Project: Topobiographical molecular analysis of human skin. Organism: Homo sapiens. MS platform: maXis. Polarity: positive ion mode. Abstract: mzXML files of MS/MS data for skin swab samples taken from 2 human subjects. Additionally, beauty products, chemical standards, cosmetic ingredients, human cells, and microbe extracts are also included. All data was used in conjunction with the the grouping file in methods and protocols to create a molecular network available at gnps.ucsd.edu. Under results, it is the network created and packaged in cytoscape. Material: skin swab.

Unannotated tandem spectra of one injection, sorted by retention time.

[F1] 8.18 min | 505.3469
93.069=65; 127.146=71; 141.111=119; 189.059=71; 228.873=68; 229.140=84; 230.141=65; 287.179=87
310.286=77; 327.262=126; 368.937=77; 396.814=68; 467.355=129; 469.380=74; 491.371=71; 503.329=68
503.375=68; 505.347=1000

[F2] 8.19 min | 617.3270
142.938=116; 151.030=41; 221.069=41; 223.146=45; 227.202=45; 239.084=136; 243.117=45; 325.208=41
327.199=45; 497.379=139; 498.378=86; 513.377=61; 522.464=46; 537.425=46; 538.466=70; 615.423=95
615.455=120; 617.329=1000

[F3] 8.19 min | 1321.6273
177.089=67; 256.163=30; 377.193=62; 378.197=28; 546.234=21; 599.268=27; 600.280=20; 745.331=35
746.337=23; 799.386=54; 945.442=38; 946.444=47; 999.505=26; 1199.586=24; 1316.661=30; 1317.682=85
1318.690=39; 1321.630=1000

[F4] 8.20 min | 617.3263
142.937=75; 223.081=15; 239.085=40; 243.122=21; 265.100=44; 266.109=21; 287.140=18; 299.300=15
317.242=19; 361.261=17; 497.375=63; 498.386=42; 513.378=31; 514.378=17; 537.371=19; 572.421=20
615.446=79; 617.329=1000

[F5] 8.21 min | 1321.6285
177.089=181; 178.097=63; 273.168=49; 377.201=100; 378.202=86; 401.208=63; 545.264=59; 579.305=45
599.277=57; 609.299=45; 617.316=92; 799.378=65; 945.443=53; 1000.501=59; 1316.702=63; 1317.674=108
1318.694=55; 1321.629=1000

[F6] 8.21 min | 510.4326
93.077=109; 149.131=122; 151.075=130; 151.097=92; 159.117=97; 181.121=113; 193.110=118; 221.145=181
245.232=109; 251.044=97; 283.176=202; 284.173=97; 355.284=97; 493.412=1000; 494.407=487; 495.404=105
507.366=181; 510.428=265

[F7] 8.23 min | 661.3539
142.938=47; 144.934=13; 151.033=13; 195.060=16; 239.087=44; 240.085=10; 265.104=10; 283.113=20
287.143=18; 361.264=12; 405.291=10; 449.318=13; 453.351=13; 541.405=143; 542.410=62; 557.398=18
581.395=14; 661.356=1000

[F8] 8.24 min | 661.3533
131.008=9; 142.938=22; 151.035=9; 195.060=15; 239.085=24; 243.120=18; 265.101=25; 283.111=13
287.148=16; 309.127=12; 405.292=12; 497.382=12; 541.406=158; 542.409=61; 557.400=14; 558.403=10
581.399=23; 661.357=1000

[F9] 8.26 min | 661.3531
142.936=20; 177.091=10; 195.059=27; 239.083=30; 243.121=14; 265.106=10; 283.111=10; 287.146=16
405.290=9; 493.343=10; 497.380=18; 541.406=92; 542.408=46; 557.401=16; 581.393=22; 581.459=7
658.479=8; 661.355=1000

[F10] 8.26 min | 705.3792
195.061=20; 239.082=21; 243.121=18; 265.099=33; 283.109=22; 309.123=20; 365.135=296; 366.140=71
407.368=18; 541.398=30; 585.431=238; 586.433=86; 587.440=44; 601.435=20; 606.455=24; 625.425=25
703.442=28; 705.381=1000

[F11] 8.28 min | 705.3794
142.939=24; 195.057=14; 239.085=28; 265.100=15; 283.116=11; 287.145=14; 309.122=19; 310.133=10
365.135=201; 366.139=36; 541.403=19; 585.433=180; 586.435=73; 587.440=16; 601.434=14; 604.448=20
605.449=18; 705.384=1000

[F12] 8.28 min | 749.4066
115.109=32; 142.937=28; 173.155=63; 239.085=30; 265.101=34; 269.716=34; 298.737=30; 365.134=71
385.283=34; 629.459=251; 630.457=130; 631.457=29; 647.453=33; 648.474=102; 649.483=34; 746.642=41
747.471=30; 749.408=1000

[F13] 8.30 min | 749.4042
115.114=18; 175.134=14; 231.194=12; 239.085=20; 269.717=12; 309.130=12; 309.279=14; 365.135=15
449.325=12; 629.457=209; 630.462=77; 631.462=18; 646.450=19; 647.470=27; 648.472=65; 649.474=33
669.463=17; 749.408=1000

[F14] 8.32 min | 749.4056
142.936=34; 233.169=12; 239.088=20; 243.120=19; 309.280=12; 353.143=18; 450.323=13; 585.432=16
629.457=293; 630.464=94; 631.461=31; 645.452=14; 647.467=40; 648.473=65; 649.473=42; 650.479=22
669.511=16; 749.409=1000

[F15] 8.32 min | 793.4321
239.087=19; 365.135=22; 366.139=17; 431.303=16; 477.352=16; 478.345=20; 673.482=185; 673.559=19
674.491=121; 675.491=29; 691.486=42; 692.498=110; 693.502=111; 705.375=23; 713.543=16; 791.566=17
791.673=22; 793.434=1000

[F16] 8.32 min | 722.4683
89.062=41; 122.091=44; 135.001=38; 283.265=63; 337.101=45; 343.223=51; 365.133=53; 431.206=41
625.487=71; 627.522=48; 642.512=1000; 643.516=344; 644.521=147; 645.512=75; 647.471=208; 719.466=54
720.523=39; 720.631=75

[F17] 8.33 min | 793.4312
177.116=10; 287.147=17; 309.133=12; 309.278=12; 337.101=18; 365.134=14; 629.460=17; 630.464=11
673.487=214; 674.488=84; 675.488=24; 691.499=31; 692.499=122; 693.504=92; 694.501=30; 713.538=21
791.576=16; 793.434=1000

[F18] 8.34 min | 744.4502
117.090=33; 629.458=92; 647.469=1000; 648.472=380; 649.477=130; 663.437=36

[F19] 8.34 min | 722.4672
161.124=42; 203.056=38; 233.163=41; 233.194=38; 237.182=41; 283.252=60; 356.761=38; 365.135=41
604.499=39; 625.480=124; 626.503=64; 642.514=1000; 643.516=330; 644.515=204; 647.464=185; 719.479=49
720.470=68; 720.622=49

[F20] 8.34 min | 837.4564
189.124=19; 257.247=19; 274.102=19; 309.273=24; 705.384=28; 717.510=247; 718.517=81; 719.520=52
735.521=78; 736.526=210; 737.529=110; 738.531=23; 749.403=35; 750.411=28; 757.561=33; 833.613=26
835.589=25; 837.460=1000

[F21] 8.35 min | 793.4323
239.086=30; 309.127=26; 309.281=31; 365.134=39; 673.486=297; 674.488=138; 675.496=38; 689.473=22
691.490=59; 692.497=238; 693.498=80; 694.500=34; 705.372=21; 713.472=22; 713.542=42; 790.531=22
790.664=22; 793.434=1000

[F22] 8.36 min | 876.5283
133.099=35; 761.533=95; 774.596=49; 775.593=66; 776.602=39; 779.549=1000; 780.550=337; 781.553=149
782.555=38; 793.439=31; 874.625=32

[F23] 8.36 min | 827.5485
115.112=35; 133.083=57; 247.169=37; 308.893=35; 335.925=35; 365.137=126; 421.217=35; 650.687=37
699.526=47; 714.553=41; 730.565=1000; 730.682=62; 731.574=357; 732.583=87; 735.519=634; 736.524=91
811.528=35; 825.967=182

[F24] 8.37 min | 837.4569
285.132=30; 309.278=47; 351.210=51; 415.357=34; 438.352=39; 630.471=29; 717.511=392; 717.590=31
718.516=110; 735.516=64; 736.524=109; 737.531=105; 737.607=48; 738.526=32; 757.556=42; 795.471=29
835.588=38; 837.459=1000

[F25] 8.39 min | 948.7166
149.134=94; 159.124=86; 161.134=82; 191.101=90; 308.251=98; 347.224=94; 377.142=82; 377.197=82
377.262=82; 485.290=86; 726.553=82; 733.466=86; 766.723=86; 927.560=90; 931.706=86; 945.696=121
946.686=145; 948.718=1000

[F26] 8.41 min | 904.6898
117.086=57; 123.044=65; 133.049=62; 133.082=86; 157.002=65; 233.158=57; 254.131=62; 281.105=62
283.182=57; 287.164=62; 303.092=60; 389.234=99; 573.410=60; 577.416=60; 715.922=65; 887.654=122
888.660=96; 904.689=1000

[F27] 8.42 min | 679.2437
177.089=279; 199.135=68; 237.142=71; 281.258=71; 283.261=192; 284.265=71; 337.103=676; 338.109=192
341.269=100; 365.133=1000; 366.137=553; 377.197=168; 391.221=74; 505.241=79; 663.410=111; 676.596=89
677.466=97; 677.640=92

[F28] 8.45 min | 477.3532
97.025=69; 127.114=84; 137.125=66; 139.108=66; 155.104=66; 163.116=81; 184.138=69; 218.105=69
221.140=78; 229.156=72; 239.177=66; 259.234=63; 289.257=63; 369.307=66; 425.371=93; 443.388=219
463.322=87; 477.352=1000

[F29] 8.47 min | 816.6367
133.085=91; 305.173=49; 340.232=49; 365.130=80; 420.328=49; 423.366=49; 429.241=93; 469.357=52
477.351=159; 505.293=54; 547.329=64; 584.258=49; 761.560=49; 799.612=85; 800.612=70; 814.522=58
814.631=54; 816.640=1000

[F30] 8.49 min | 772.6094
135.105=30; 184.077=56; 233.191=27; 261.197=29; 341.343=28; 361.184=27; 365.135=32; 397.020=29
434.380=29; 567.342=25; 749.284=27; 752.608=25; 755.485=25; 755.585=124; 756.586=71; 757.587=29
770.157=30; 772.613=1000
